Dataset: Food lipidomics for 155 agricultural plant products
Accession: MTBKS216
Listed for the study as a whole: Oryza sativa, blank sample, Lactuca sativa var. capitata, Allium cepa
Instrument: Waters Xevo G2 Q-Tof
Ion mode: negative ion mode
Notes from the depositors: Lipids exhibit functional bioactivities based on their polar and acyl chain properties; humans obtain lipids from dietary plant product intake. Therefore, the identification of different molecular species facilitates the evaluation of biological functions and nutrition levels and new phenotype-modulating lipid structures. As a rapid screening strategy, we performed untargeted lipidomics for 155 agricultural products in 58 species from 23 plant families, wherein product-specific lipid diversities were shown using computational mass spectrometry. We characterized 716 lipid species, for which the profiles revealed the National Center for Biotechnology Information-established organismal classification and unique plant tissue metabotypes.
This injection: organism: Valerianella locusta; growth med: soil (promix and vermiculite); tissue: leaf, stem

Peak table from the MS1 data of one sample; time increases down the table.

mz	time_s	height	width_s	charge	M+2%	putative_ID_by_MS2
291.197	51	2.7e3	8	-	-
219.848	55	1.3e3	5	-	-
180.840	55	1.2e3	12	-	-
353.091	63	1.1e3	1	-	-
293.213	72	1.8e3	5	1	-
721.362	73	1.3e3	7	-	-
180.841	75	1.0e3	4	-	-
180.841	78	1.2e3	2	-	-
219.847	81	1.5e3	24	-	-
100.931	82	9.7e2	2	1	-
180.840	84	1.0e3	18	-	-
176.844	87	1.4e3	17	-	-
481.261	88	9.2e2	4	-	-
513.310	89	2.3e3	4	-	-
559.316	89	6.1e3	5	-	-
325.186	91	9.2e2	4	1	-
221.841	95	1.2e3	5	-	-
666.062	97	1.7e3	7	-	-
667.070	99	1.3e3	5	-	-
219.846	100	1.4e3	3	-	-
176.846	104	1.3e3	3	-	-
339.197	104	1.2e3	2	-	-
219.846	105	1.7e3	10	-	-
339.204	106	9.4e2	3	-	-
485.284	107	1.5e4	4	1	9
109.039	111	1.1e3	1	-	-
180.841	112	1.0e3	12	-	-
249.184	113	1.4e3	3	-	-
176.843	116	1.6e3	12	-	-
221.844	116	1.3e3	13	-	-
658.412	123	1.0e3	3	-	-
158.977	123	9.8e2	4	-	-
655.207	123	9.7e2	2	1	-
291.198	124	1.7e3	4	-	-
100.933	124	1.2e3	22	-	-
768.447	126	1.8e3	3	1	-
673.256	128	1.3e3	3	-	-
600.344	129	9.2e2	6	-	-
610.375	130	1.4e4	5	1	9
493.297	130	1.9e3	5	1	-
100.933	136	1.2e3	8	-	-
660.426	136	2.0e3	3	-	-
158.976	138	9.4e2	3	-	-
109.040	138	9.9e2	4	-	-
221.843	139	1.1e3	11	-	-
770.465	139	2.5e3	3	1	-
771.461	139	1.2e3	3	-	-
455.355	140	3.1e3	3	1	-
676.423	141	1.0e3	4	1	-
277.218	142	1.2e4	3	1	-
219.847	142	1.3e3	15	-	-
278.220	143	2.5e3	4	-	-
377.140	143	1.0e3	4	-	-
765.446	143	1.1e3	4	-	-
658.410	144	1.4e3	4	-	-
635.391	145	1.0e3	4	-	-
645.417	145	5.2e3	4	1	13
782.460	145	3.3e3	3	1	-
783.474	145	1.3e3	3	-	-
100.934	146	1.6e3	12	-	-
176.845	147	1.1e3	9	-	-
636.426	147	2.7e3	3	1	-
746.462	150	3.4e3	4	1	-
219.848	150	1.3e3	4	-	-
652.415	151	1.9e3	2	1	9
652.423	152	2.2e3	3	1	7
635.391	153	1.4e3	3	-	-
634.411	154	2.0e3	4	-	-
796.474	155	1.3e3	3	1	-
176.843	155	1.1e3	3	-	-
100.934	156	1.6e3	30	-	-
427.309	156	9.2e2	3	-	-
158.976	156	9.2e2	3	-	-
784.479	157	4.1e3	4	1	-
180.839	157	1.1e3	6	-	-
219.847	157	1.2e3	15	-	-
176.845	158	1.2e3	4	-	-
279.235	160	2.1e3	2	1	-
778.486	160	1.2e3	4	1	-
797.458	160	2.1e3	3	-	-
761.487	160	1.7e3	2	-	-
813.462	160	1.5e3	3	1	-
799.462	160	9.3e2	3	-	-
807.491	160	4.5e3	4	1	16
951.577	160	1.3e3	2	-	-
823.485	161	2.9e3	4	1	25
777.481	161	2.0e3	5	-	-
759.471	161	1.3e3	3	-	-
967.566	162	3.3e3	4	-	-
997.576	162	2.3e3	5	1	16
1003.544	162	9.1e2	2	-	-
1013.572	162	1.6e3	4	1	-
100.931	162	1.3e3	2	-	-
645.416	163	9.2e2	1	-	-
968.565	163	2.0e3	4	1	-
849.513	165	9.2e2	4	-	-
798.489	166	1.7e3	3	-	-
773.458	166	1.3e3	2	-	-
831.498	166	1.3e3	4	1	-
760.478	167	5.3e3	3	-	-
197.809	167	9.9e2	9	-	-
757.469	167	1.7e3	4	1	-
195.812	167	9.3e2	4	-	-
761.483	168	2.1e3	4	-	-
944.592	172	1.7e3	3	1	-
856.536	173	9.9e3	4	1	-
255.235	173	3.0e3	3	1	-
840.537	173	1.8e3	4	1	9
822.529	173	1.1e3	4	-	-
825.494	175	1.1e3	3	-	-
809.454	176	6.7e3	3	1	18	SQDG 34:6, C43H70O12S [M-H]-
851.522	176	3.0e3	3	-	-
825.487	177	2.2e3	3	1	-
805.513	177	2.0e3	4	-	-
852.518	177	2.6e3	4	1	24
789.514	177	1.4e3	4	1	-
835.523	177	4.7e3	4	1	26
841.504	177	2.4e3	2	-	-
787.499	177	1.5e3	4	1	-
827.499	178	9.3e2	4	1	-
840.545	178	1.5e3	9	-	-
858.556	178	2.2e3	2	-	-
109.042	182	9.5e2	3	-	-
870.556	183	1.5e3	2	1	-
1009.540	183	1.1e3	3	1	-
947.610	183	1.1e3	5	-	-
858.553	184	1.4e4	4	1	14
842.557	184	2.5e3	6	1	-
946.601	184	2.2e3	5	-	-
824.551	184	1.5e3	3	1	-
811.469	187	1.7e3	5	1	-
734.479	187	8.1e3	4	1	14	C41H70NO8P [M-H]-
811.483	187	2.4e3	4	-	-
824.543	187	1.1e3	6	-	-
835.541	188	1.6e3	5	-	-
158.976	189	1.2e3	7	-	-
619.425	190	8.0e3	4	1	10
822.535	190	2.0e3	5	1	-
609.397	190	1.8e3	4	-	-
837.486	191	9.5e4	4	1	20
935.461	191	2.0e3	2	-	-
922.608	192	9.1e2	5	-	-
834.554	193	9.6e3	4	1	19
853.489	193	3.8e3	4	1	-
763.467	194	1.7e4	5	1	-
818.559	194	1.7e3	10	1	-
180.840	194	1.2e3	21	-	-
953.551	195	1.5e5	6	1	20
907.546	195	1.8e4	6	-	-
970.537	195	1.1e4	6	-	-
1067.526	195	8.4e3	7	-	-
943.521	195	5.6e3	7	-	-
607.423	195	4.8e3	7	1	-
788.476	197	2.9e3	7	-	-
620.423	197	1.4e3	8	-	-
830.502	197	9.2e2	6	1	-
813.487	199	3.4e3	4	-	-
787.477	199	3.1e3	9	-	-
713.443	199	2.7e3	5	-	-
765.475	199	4.3e3	6	-	-
794.498	199	2.4e3	4	-	-
109.041	199	9.8e2	7	-	-
283.265	200	3.3e3	4	1	-
1143.636	200	1.8e3	4	1	-
777.481	201	1.2e4	4	1	-
824.548	201	3.7e3	6	1	-
739.454	201	1.5e3	6	1	-
662.482	201	9.1e2	4	-	-
801.487	202	4.8e3	4	-	-
967.562	202	3.5e3	5	-	-
176.845	202	1.6e3	23	-	-
739.460	202	1.4e3	10	1	-
621.438	203	5.1e4	6	1	12
839.500	203	2.6e4	5	1	22
817.493	203	3.4e3	4	-	-
715.456	203	2.8e3	7	1	17
979.563	203	1.2e3	7	1	-
727.455	204	4.7e3	5	1	-
855.505	204	4.2e3	3	1	18
635.453	204	1.3e3	5	1	-
611.410	205	5.7e3	6	1	43
813.483	205	5.5e3	3	-	-
765.479	205	4.6e3	5	-	-
955.564	206	1.6e4	4	1	-
789.480	206	5.3e3	4	1	-
909.560	206	2.4e3	2	-	-
972.554	206	1.0e3	6	-	-
997.568	206	9.2e2	5	1	-
738.511	207	1.3e4	4	-	-	C41H74NO8P [M-H]-
729.468	207	1.9e3	9	-	-
705.451	208	5.4e3	8	-	-
781.467	208	5.0e3	8	1	46
791.496	210	5.8e5	7	1	-
981.581	210	2.7e5	6	1	22
815.500	210	1.4e5	8	-	-
817.504	210	2.9e4	8	-	-
935.573	210	2.2e4	6	1	-
794.506	210	1.9e4	7	1	4
805.511	210	1.3e4	7	1	-
995.594	210	8.6e3	6	-	-
